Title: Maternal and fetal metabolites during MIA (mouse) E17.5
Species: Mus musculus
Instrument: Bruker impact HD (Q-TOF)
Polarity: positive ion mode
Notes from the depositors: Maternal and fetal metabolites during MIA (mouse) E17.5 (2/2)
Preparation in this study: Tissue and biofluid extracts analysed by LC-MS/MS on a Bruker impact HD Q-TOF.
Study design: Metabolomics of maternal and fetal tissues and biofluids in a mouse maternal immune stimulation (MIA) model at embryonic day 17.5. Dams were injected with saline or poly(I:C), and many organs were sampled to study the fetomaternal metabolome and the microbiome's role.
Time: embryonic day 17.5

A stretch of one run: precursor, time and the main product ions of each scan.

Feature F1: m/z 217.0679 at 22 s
84.958 ... 12
96.912 ... 5
100.992 ... 3
118.029 ... 4
151.941 ... 3
158.099 ... 5
159.007 ... 3
160.030 ... 6
165.001 ... 3
174.986 ... 3
183.019 ... 15
183.043 ... 3
193.002 ... 17
194.011 ... 2
195.015 ... 4
198.995 ... 2
202.065 ... 3
211.011 ... 11
217.068 ... 100

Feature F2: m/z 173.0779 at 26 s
84.958 ... 12
102.953 ... 3
109.099 ... 3
115.037 ... 4
116.071 ... 5
120.978 ... 5
128.985 ... 5
143.999 ... 11
146.997 ... 3
149.939 ... 7
155.109 ... 8
155.975 ... 4
173.078 ... 100

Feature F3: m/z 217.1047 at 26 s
84.962 ... 4
100.988 ... 4
101.000 ... 5
101.034 ... 4
125.992 ... 7
128.965 ... 5
131.004 ... 4
140.990 ... 6
146.056 ... 4
148.976 ... 4
165.008 ... 11
174.951 ... 6
183.008 ... 2
193.001 ... 4
201.146 ... 4
211.012 ... 23
217.106 ... 100

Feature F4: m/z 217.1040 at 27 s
85.026 ... 10
103.036 ... 3
115.017 ... 3
131.088 ... 4
133.920 ... 3
137.043 ... 4
155.083 ... 3
162.961 ... 4
174.968 ... 4
174.989 ... 3
193.001 ... 13
195.014 ... 4
201.032 ... 5
217.103 ... 100

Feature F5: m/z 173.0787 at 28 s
80.949 ... 3
84.960 ... 14
92.964 ... 6
102.970 ... 6
120.975 ... 3
130.958 ... 6
142.956 ... 5
143.995 ... 10
149.959 ... 6
150.015 ... 3
173.079 ... 100

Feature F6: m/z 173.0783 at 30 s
84.958 ... 19
90.901 ... 13
108.911 ... 6
109.103 ... 10
131.929 ... 7
131.948 ... 7
132.103 ... 13
133.013 ... 10
134.019 ... 8
144.016 ... 12
149.940 ... 7
150.016 ... 5
154.972 ... 8
162.006 ... 18
173.076 ... 100

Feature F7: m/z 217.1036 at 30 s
102.968 ... 3
155.094 ... 6
162.977 ... 4
166.985 ... 4
167.026 ... 2
174.933 ... 4
206.984 ... 4
217.105 ... 100

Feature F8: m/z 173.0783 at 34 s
84.958 ... 11
107.004 ... 6
108.868 ... 3
120.979 ... 3
121.007 ... 11
125.987 ... 5
131.930 ... 4
140.953 ... 5
142.982 ... 5
143.987 ... 3
149.001 ... 6
163.009 ... 5
169.115 ... 7
173.077 ... 100

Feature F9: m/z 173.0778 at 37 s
84.960 ... 14
102.972 ... 7
104.067 ... 2
118.943 ... 2
119.948 ... 2
125.986 ... 8
132.954 ... 3
133.925 ... 3
133.980 ... 2
143.998 ... 13
150.013 ... 3
156.961 ... 3
161.992 ... 2
163.015 ... 2
165.004 ... 2
166.988 ... 2
168.978 ... 3
173.079 ... 100

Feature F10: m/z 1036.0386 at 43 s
113.080 ... 5
115.018 ... 9
115.038 ... 15
233.040 ... 6
250.921 ... 7
459.841 ... 7
526.507 ... 21
526.975 ... 6
531.502 ... 18
546.721 ... 5
566.371 ... 7
571.052 ... 9
616.085 ... 7
794.689 ... 12
821.211 ... 8
857.943 ... 5
863.256 ... 7
921.988 ... 6
943.870 ... 8
943.997 ... 100
946.049 ... 6
955.043 ... 7

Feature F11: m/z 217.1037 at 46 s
105.070 ... 2
127.110 ... 2
129.990 ... 3
134.017 ... 2
151.938 ... 3
159.068 ... 3
160.971 ... 2
162.006 ... 2
164.976 ... 2
171.995 ... 3
173.135 ... 2
174.968 ... 2
181.015 ... 4
186.977 ... 3
194.935 ... 3
195.006 ... 2
206.969 ... 4
209.066 ... 4
215.089 ... 2
217.103 ... 100

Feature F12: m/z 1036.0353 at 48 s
115.033 ... 24
115.086 ... 5
177.016 ... 9
206.993 ... 7
279.153 ... 7
342.918 ... 6
380.852 ... 5
444.743 ... 6
526.513 ... 29
527.013 ... 12
530.272 ... 6
540.473 ... 7
572.538 ... 11
573.533 ... 7
577.523 ... 6
580.523 ... 7
649.180 ... 6
865.344 ... 6
922.004 ... 8
943.206 ... 9
943.989 ... 100
944.992 ... 36

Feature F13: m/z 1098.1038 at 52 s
130.998 ... 4
148.076 ... 4
159.065 ... 4
160.075 ... 90
161.077 ... 17
172.167 ... 4
177.010 ... 10
177.102 ... 100
178.103 ... 9
568.317 ... 4
665.373 ... 3
922.023 ... 8
1005.960 ... 4

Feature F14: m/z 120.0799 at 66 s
84.955 ... 9
93.069 ... 9
103.053 ... 5
120.078 ... 100

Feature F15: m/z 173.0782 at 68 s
84.960 ... 12
86.062 ... 5
102.965 ... 5
105.012 ... 5
115.035 ... 4
125.986 ... 4
132.959 ... 15
133.974 ... 7
143.997 ... 19
150.018 ... 6
151.945 ... 5
154.971 ... 6
167.019 ... 7
167.962 ... 9
173.077 ... 100

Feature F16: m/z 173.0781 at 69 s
84.960 ... 39
94.069 ... 9
139.005 ... 6
143.998 ... 13
144.965 ... 8
149.937 ... 5
150.011 ... 3
155.096 ... 9
162.008 ... 5
173.077 ... 100

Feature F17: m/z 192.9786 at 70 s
87.042 ... 12
112.993 ... 13
115.959 ... 16
134.972 ... 10
147.099 ... 11
148.983 ... 11
164.966 ... 8
168.027 ... 8
169.961 ... 10
169.983 ... 11
182.959 ... 8
192.980 ... 100

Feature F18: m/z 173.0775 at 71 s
79.019 ... 4
84.960 ... 18
102.969 ... 7
121.004 ... 4
125.976 ... 3
130.995 ... 4
131.933 ... 4
133.986 ... 5
143.996 ... 6
145.000 ... 2
149.008 ... 4
149.986 ... 2
150.015 ... 3
154.962 ... 4
162.009 ... 13
164.979 ... 4
165.003 ... 4
166.986 ... 3
167.013 ... 10
173.077 ... 100

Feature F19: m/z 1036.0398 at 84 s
115.038 ... 31
181.059 ... 7
401.836 ... 7
411.462 ... 9
429.874 ... 6
524.803 ... 6
526.425 ... 6
526.492 ... 7
527.007 ... 12
540.485 ... 6
572.512 ... 5
621.628 ... 5
718.193 ... 11
786.273 ... 6
917.957 ... 5
922.011 ... 13
943.918 ... 10
943.997 ... 100
944.118 ... 6
945.013 ... 28
995.970 ... 6
1033.106 ... 8

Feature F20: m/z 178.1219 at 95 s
97.990 ... 6
101.003 ... 10
112.996 ... 8
116.988 ... 5
118.943 ... 8
119.051 ... 8
134.954 ... 4
149.010 ... 13
150.011 ... 5
151.011 ... 7
155.030 ... 8
157.962 ... 6
167.020 ... 8
171.984 ... 5
178.119 ... 100

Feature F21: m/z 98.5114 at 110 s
77.021 ... 22
87.003 ... 100
90.935 ... 13
95.012 ... 26
96.009 ... 49

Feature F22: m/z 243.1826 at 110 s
86.108 ... 10
95.085 ... 6
102.092 ... 19
116.959 ... 7
123.118 ... 21
128.102 ... 7
138.924 ... 8
166.919 ... 5
177.960 ... 10
182.951 ... 5
184.168 ... 5
184.948 ... 9
186.990 ... 6
194.800 ... 3
195.012 ... 3
200.980 ... 8
241.136 ... 6
243.184 ... 100

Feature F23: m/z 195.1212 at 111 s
89.058 ... 14
133.088 ... 19
135.042 ... 17
149.015 ... 14
152.098 ... 19
154.966 ... 5
164.986 ... 8
165.915 ... 5
170.965 ... 12
195.121 ... 100

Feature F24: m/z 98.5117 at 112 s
87.005 ... 100
88.024 ... 44
88.955 ... 30
95.011 ... 40
96.010 ... 100

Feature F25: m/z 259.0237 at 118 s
96.086 ... 5
120.096 ... 6
125.934 ... 7
130.997 ... 10
149.001 ... 6
149.014 ... 8
166.977 ... 10
184.988 ... 67
194.018 ... 32
203.006 ... 21
207.155 ... 5
222.984 ... 5
223.024 ... 7
223.049 ... 100
233.210 ... 5
241.056 ... 7
241.954 ... 5
254.030 ... 9
254.965 ... 6
257.190 ... 23
257.246 ... 12
259.026 ... 54

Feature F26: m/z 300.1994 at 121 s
79.021 ... 8
85.063 ... 8
123.113 ... 23
128.100 ... 11
164.976 ... 9
165.085 ... 9
167.025 ... 9
183.038 ... 11
193.138 ... 43
195.065 ... 8
200.001 ... 8
202.111 ... 20
216.123 ... 14
218.129 ... 8
234.164 ... 9
237.168 ... 10
238.141 ... 10
251.173 ... 12
271.010 ... 12
283.187 ... 8
287.988 ... 8
300.199 ... 100

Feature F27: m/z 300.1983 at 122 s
81.069 ... 3
95.085 ... 3
99.029 ... 2
102.093 ... 7
123.116 ... 6
128.106 ... 2
145.050 ... 9
146.054 ... 3
159.067 ... 6
176.089 ... 3
177.112 ... 3
179.000 ... 3
188.007 ... 4
193.139 ... 35
202.097 ... 3
203.114 ... 3
216.122 ... 6
223.025 ... 2
230.146 ... 3
234.179 ... 5
283.177 ... 2
300.200 ... 100

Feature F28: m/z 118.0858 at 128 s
76.932 ... 6
98.017 ... 11
106.028 ... 10
113.035 ... 9
118.085 ... 100

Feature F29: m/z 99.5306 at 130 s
79.019 ... 22
87.003 ... 100
96.009 ... 55

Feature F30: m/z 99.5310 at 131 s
82.996 ... 10
87.004 ... 33
95.009 ... 12
96.008 ... 100
